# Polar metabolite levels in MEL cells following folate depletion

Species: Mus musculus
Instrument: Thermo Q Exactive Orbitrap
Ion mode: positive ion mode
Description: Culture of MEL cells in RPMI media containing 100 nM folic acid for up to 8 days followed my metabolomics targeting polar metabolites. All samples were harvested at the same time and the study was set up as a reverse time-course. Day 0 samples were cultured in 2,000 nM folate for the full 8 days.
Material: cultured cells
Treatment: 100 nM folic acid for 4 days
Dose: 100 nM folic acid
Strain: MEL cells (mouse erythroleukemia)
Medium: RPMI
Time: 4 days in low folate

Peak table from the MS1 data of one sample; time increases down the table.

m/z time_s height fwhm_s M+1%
155.118 287 5.8e4 6 -
296.045 287 5.7e4 4 -
160.181 287 5.7e4 6 -
200.128 287 5.4e4 7 -
193.083 289 1.7e5 19 -
226.082 289 1.3e5 17 -
305.171 289 6.5e4 9 -
708.512 290 3.2e5 294 53
211.200 290 8.9e4 22 -
703.574 290 8.1e4 30 -
206.066 290 7.3e4 9 -
266.091 290 6.3e4 6 -
286.237 290 5.6e4 6 -
384.311 290 5.4e4 6 -
279.093 290 5.4e4 6 -
227.139 291 5.0e5 90 -
111.081 291 3.4e5 10 -
158.090 291 2.4e5 17 -
171.103 291 2.2e5 14 -
149.060 291 1.7e5 19 -
247.091 291 1.4e5 44 -
267.077 291 1.4e5 37 -
391.219 291 1.4e5 17 -
313.175 291 1.3e5 141 -
221.115 291 1.1e5 44 -
308.117 291 9.5e4 46 -
814.630 291 7.8e4 7 -
201.087 291 7.3e4 12 -
360.310 291 7.2e4 17 -
278.171 291 6.8e4 20 -
314.269 291 6.0e4 12 -
326.196 291 5.8e4 6 -
288.180 291 5.8e4 4 -
297.242 291 5.4e4 4 -
718.538 291 5.3e4 12 -
126.101 293 7.7e5 17 -
128.101 293 7.3e5 19 -
210.050 293 1.9e5 14 -
227.085 293 1.6e5 35 -
420.201 293 1.6e5 11 -
103.054 293 1.6e5 19 -
258.073 293 1.3e5 4 -
174.107 293 1.2e5 19 -
202.035 293 1.2e5 48 -
189.087 293 1.1e5 54 -
131.049 293 9.8e4 12 -
250.051 293 9.4e4 20 -
768.588 293 9.4e4 14 -
186.196 293 8.2e4 9 -
114.073 293 8.0e4 19 -
173.128 293 7.6e4 12 -
732.588 293 6.7e4 9 -
411.178 293 6.7e4 13 -
168.066 293 6.4e4 14 -
203.048 293 6.4e4 12 -
268.103 293 5.3e4 4 -
318.300 293 5.3e4 6 -
125.071 294 3.6e5 38 -
140.079 294 2.5e5 17 -
220.077 294 2.4e5 22 -
175.116 294 1.8e5 14 -
178.118 294 1.7e5 17 -
167.084 294 1.1e5 12 -
410.174 294 9.5e4 12 -
130.050 294 7.5e4 7 -
260.185 294 6.6e4 7 -
766.536 294 6.5e4 26 -
84.509 294 5.8e4 20 -
290.123 294 5.8e4 17 -
143.081 296 6.8e5 16 -
176.106 296 2.7e5 9 -
176.122 296 2.6e5 9 -
748.611 296 1.1e5 13 -
356.279 296 1.1e5 9 -
230.158 296 1.1e5 19 -
173.110 296 1.0e5 13 -
810.598 296 9.0e4 16 -
123.040 296 8.3e4 36 -
177.120 296 8.2e4 9 -
176.177 296 6.8e4 6 -
304.212 296 5.9e4 7 -
496.420 296 5.8e4 4 -
257.222 296 5.8e4 4 -
422.384 296 5.6e4 4 -
414.245 296 5.4e4 13 -
372.274 296 5.4e4 4 -
169.084 297 2.0e5 19 -
198.096 297 7.9e4 10 -
809.586 297 7.3e4 13 -
298.346 297 6.3e4 12 -
311.185 299 6.6e4 23 -
269.124 299 6.3e4 4 -
411.046 299 5.9e4 6 -
254.125 300 6.0e5 19 10
140.082 300 3.8e5 6 -
73.076 300 3.0e5 6 -
98.071 300 2.6e5 4 -
270.119 300 2.3e5 20 -
176.106 300 2.0e5 10 -
154.098 300 1.8e5 4 -
